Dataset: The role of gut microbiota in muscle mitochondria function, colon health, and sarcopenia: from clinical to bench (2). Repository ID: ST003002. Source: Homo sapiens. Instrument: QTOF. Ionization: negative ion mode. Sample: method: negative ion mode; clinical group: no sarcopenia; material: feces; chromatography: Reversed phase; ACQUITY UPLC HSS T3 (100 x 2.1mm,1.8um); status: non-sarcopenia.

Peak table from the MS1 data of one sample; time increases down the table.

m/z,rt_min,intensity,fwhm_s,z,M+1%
291.054,5.07,9.0e2,3,-,-
313.035,5.07,8.8e2,4,-,-
106.043,5.07,5.3e2,3,-,-
409.162,5.07,5.1e2,2,-,-
373.071,5.07,4.2e2,5,-,-
275.088,5.07,3.8e2,2,-,-
119.051,5.07,3.7e2,3,-,-
294.030,5.08,1.2e3,3,-,-
278.063,5.08,1.2e3,4,-,-
229.063,5.08,9.7e2,3,-,-
251.045,5.08,8.7e2,3,-,-
267.011,5.08,6.2e2,3,-,-
329.001,5.08,4.0e2,2,-,-
119.037,5.08,3.5e2,35,-,-
413.939,5.08,3.0e2,2,-,-
153.868,5.08,2.6e2,4,-,-
247.155,5.10,3.6e2,11,-,-
201.025,5.11,3.9e2,31,-,-
251.092,5.11,3.0e2,2,-,-
532.274,5.12,6.1e2,2,-,-
353.195,5.12,3.2e2,2,-,-
363.941,5.12,2.6e2,3,-,-
358.093,5.13,7.7e2,5,-,-
229.144,5.13,6.0e2,58,-,-
475.945,5.13,5.5e2,4,-,-
129.092,5.13,4.2e2,8,-,-
359.170,5.13,3.6e2,2,-,-
194.956,5.13,3.5e2,11,-,-
391.177,5.13,3.5e2,3,-,-
245.895,5.13,2.9e2,3,-,-
467.264,5.13,4.8e2,3,-,-
304.077,5.14,1.1e3,3,-,-
192.958,5.14,8.8e2,32,-,-
437.972,5.14,5.1e2,4,-,-
158.847,5.14,3.2e2,18,-,-
374.087,5.15,4.6e2,4,-,-
390.057,5.15,4.0e2,2,-,-
427.100,5.16,6.7e2,4,-,-
473.948,5.16,6.4e2,5,-,-
311.092,5.16,4.3e2,2,-,-
